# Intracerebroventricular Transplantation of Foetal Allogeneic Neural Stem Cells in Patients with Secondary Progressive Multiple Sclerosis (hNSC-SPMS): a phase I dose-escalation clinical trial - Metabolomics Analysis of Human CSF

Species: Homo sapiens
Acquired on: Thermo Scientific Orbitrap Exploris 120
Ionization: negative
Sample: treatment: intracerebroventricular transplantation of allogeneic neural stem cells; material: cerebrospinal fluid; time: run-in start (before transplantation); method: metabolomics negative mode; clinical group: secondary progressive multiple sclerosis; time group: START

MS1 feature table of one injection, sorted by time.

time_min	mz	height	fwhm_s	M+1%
2.97	241.072	6.5e4	5	-
2.97	101.024	2.9e5	8	-
2.97	701.513	2.2e5	8	-
2.97	728.176	8.9e4	4	-
2.98	721.128	9.4e5	2	50
2.98	803.107	7.2e5	5	-
2.98	445.085	6.5e5	2	26
2.98	374.044	3.6e5	2	-
2.98	375.042	2.9e5	2	-
2.98	792.576	2.1e5	8	-
2.98	587.107	1.2e5	2	-
2.98	902.522	1.2e5	9	-
2.98	772.187	1.1e5	3	-
2.98	300.026	1.1e5	6	-
2.98	357.014	1.0e5	4	-
2.98	819.495	9.2e4	4	-
2.98	301.023	9.0e4	3	-
2.98	371.066	1.0e6	2	27
2.98	415.307	7.5e5	3	22
2.98	731.157	4.3e5	1	51
2.98	748.146	4.1e5	2	-
2.98	750.145	1.8e5	1	-
2.98	598.131	1.5e5	1	-
2.98	463.095	1.4e5	1	-
2.98	803.086	1.3e5	2	-
2.98	599.131	1.1e5	2	-
2.98	387.097	1.1e5	2	-
2.98	519.104	1.1e5	3	50
2.98	594.375	1.0e5	2	-
2.98	224.803	6.5e4	6	-
2.99	391.306	5.9e5	6	-
2.99	401.291	4.0e5	3	33
2.99	391.262	3.1e5	3	-
2.99	377.290	3.1e5	7	-
2.99	447.064	2.7e5	6	24
2.99	209.013	2.6e5	2	-
2.99	417.341	2.6e5	7	-
2.99	136.863	2.3e5	2	-
2.99	392.265	1.7e5	2	-
2.99	314.083	1.4e5	1	-
2.99	809.163	1.2e5	3	52
2.99	787.532	8.1e4	3	-
2.99	877.509	7.2e4	2	-
2.99	792.532	1.6e5	3	-
2.99	431.069	1.6e5	1	-
2.99	875.493	1.6e5	11	-
2.99	161.914	1.3e5	5	-
2.99	926.522	1.1e5	7	-
2.99	207.106	1.1e5	7	-
2.99	132.923	1.1e5	3	-
2.99	126.936	8.5e4	4	-
2.99	872.145	7.0e4	5	-
3.00	65.015	3.9e5	1	-
3.00	100.926	1.1e5	6	-
3.00	135.042	9.9e4	3	-
3.00	817.158	9.8e4	3	-
3.00	267.233	4.4e5	3	19
3.00	141.017	3.3e5	7	-
3.00	368.265	1.9e5	2	-
3.00	842.591	9.4e4	14	-
3.00	261.985	9.3e4	2	-
3.00	819.594	9.1e4	3	-
3.00	485.271	7.8e4	1	-
3.00	957.153	7.7e4	2	-
3.00	71.014	6.6e4	5	-
3.01	366.269	4.8e5	7	-
3.01	341.174	2.3e5	2	-
3.01	393.259	1.3e5	4	-
3.01	343.171	1.2e5	1	-
3.01	381.259	1.1e5	1	-
3.01	279.164	1.0e5	6	-
3.01	798.145	8.6e4	2	-
3.01	179.056	7.9e4	2	-
3.01	168.989	7.7e4	2	-
3.01	789.549	7.3e4	2	-
3.01	392.317	7.2e4	4	-
3.01	403.307	5.1e5	1	17
3.01	379.262	3.4e5	1	-
3.01	795.146	1.6e5	2	76
3.01	806.134	6.8e5	4	57
3.01	857.093	4.6e5	1	61
3.01	860.091	2.4e5	1	-
3.01	750.543	1.0e5	2	-
3.01	786.145	9.4e4	1	-
3.02	793.141	4.1e5	4	-
3.02	749.133	7.7e4	1	-
3.03	675.096	3.6e5	4	35
3.03	696.149	9.2e4	2	-
3.03	725.126	2.1e5	2	68
3.03	437.025	1.3e5	2	-
3.04	567.088	9.4e5	2	42
3.04	509.065	7.1e5	2	31
3.04	671.154	6.9e5	2	48
3.04	539.094	5.6e5	1	29
3.04	727.075	5.5e5	2	70
3.04	701.165	3.3e5	2	55
3.04	656.068	1.5e5	2	-
3.04	599.060	1.2e5	2	-
3.04	218.858	7.9e4	13	-
3.04	805.067	3.3e5	3	52
3.04	218.852	2.7e5	24	-
3.04	304.964	2.5e5	2	-
3.04	655.068	2.1e5	3	-
3.04	603.086	2.0e5	2	38
3.04	794.141	1.9e5	4	-
3.04	125.900	1.9e5	8	-
3.04	751.127	1.8e5	3	-
3.04	824.115	1.4e5	4	-
3.04	699.094	1.0e5	3	-
3.04	869.610	9.9e4	6	-
3.05	166.994	2.9e5	7	-
3.05	792.142	9.3e5	4	-
3.05	699.148	1.4e5	2	-
3.05	582.049	7.4e4	3	-
3.05	811.142	9.9e5	2	67
3.05	669.121	8.4e5	3	62
3.05	795.147	3.5e5	2	69
3.05	821.116	3.1e5	2	-
3.05	579.070	3.0e5	2	54
3.05	595.102	3.0e5	6	-
3.05	893.101	2.6e5	2	61
3.05	136.863	2.4e5	4	-
3.05	661.125	2.0e5	1	-
3.05	850.491	1.1e5	12	-
3.06	838.161	2.1e5	3	51
3.06	792.576	1.6e5	4	-
3.06	881.083	1.4e5	2	79
3.06	799.143	1.2e5	2	-
3.06	822.166	1.2e5	2	-
3.06	845.610	1.2e5	6	-
3.06	759.171	8.6e4	2	-
3.06	214.859	4.9e5	23	-
3.06	707.076	3.4e5	3	-
3.06	709.073	2.4e5	3	44
3.06	107.923	2.4e5	5	-
3.06	778.560	1.5e5	7	-
3.06	140.986	1.4e5	13	-
3.06	919.058	1.4e5	2	-
3.06	743.194	1.4e5	4	-
3.06	917.060	1.1e5	3	-
3.06	135.042	1.0e5	1	-
3.06	121.030	7.7e4	5	-
3.06	138.860	7.6e4	5	-
3.06	115.950	7.2e4	5	-
3.07	750.127	3.2e5	3	-
3.07	672.120	1.8e5	2	-
3.07	807.065	1.6e5	2	59
3.07	752.125	1.5e5	2	54
3.07	103.040	1.2e5	8	-
3.07	601.077	1.1e5	3	-
3.07	581.067	7.4e4	1	-
3.07	523.134	1.6e5	4	-
3.07	431.033	1.5e5	5	-
3.07	314.083	9.6e4	3	-
3.07	465.144	7.7e4	2	-
3.08	132.868	9.6e5	11	-
3.08	141.017	3.9e5	11	-
3.08	817.158	1.1e5	5	-
3.08	391.262	9.2e4	2	-
3.08	179.056	8.1e4	9	-
3.08	349.055	7.0e4	3	-
3.09	253.217	1.5e5	9	-
3.09	702.516	9.3e4	7	-
3.09	115.040	9.2e4	10	-
3.09	163.040	8.8e4	9	-
3.09	828.576	7.9e4	4	-
3.09	521.137	8.8e5	6	30
3.09	351.203	3.4e5	9	-
3.09	520.394	2.8e5	6	-
3.09	523.062	1.9e5	2	-
3.09	745.118	1.9e5	2	-
3.09	377.300	1.8e5	5	-
3.09	715.511	1.0e5	6	-
3.09	611.384	8.0e4	3	-
3.09	116.947	7.8e4	3	-
3.10	533.406	1.3e6	5	-
3.10	78.919	5.3e5	92	-
3.10	87.009	2.7e5	19	-
3.10	781.094	1.5e5	2	59
3.10	431.123	1.4e5	2	-
3.10	939.052	1.3e5	2	-
3.10	94.981	1.3e5	5	-
3.10	241.217	1.1e5	5	-
3.10	465.307	9.8e4	4	-
3.10	723.516	9.7e4	6	-
3.10	819.595	9.6e4	5	-
3.10	279.233	7.9e4	3	-
3.10	287.994	7.9e4	8	-
3.10	115.004	7.5e4	9	-
3.10	516.391	7.0e4	3	-
3.10	224.804	6.6e4	2	-
3.10	731.067	1.4e6	2	55
3.10	857.093	1.3e6	2	75
3.10	821.117	6.3e5	2	70
3.10	89.024	6.1e5	2	-
3.10	305.197	4.2e5	10	-
3.10	155.002	3.0e5	19	-
3.10	803.106	2.2e5	2	-
3.10	884.112	1.9e5	2	75
3.10	805.104	1.5e5	1	-
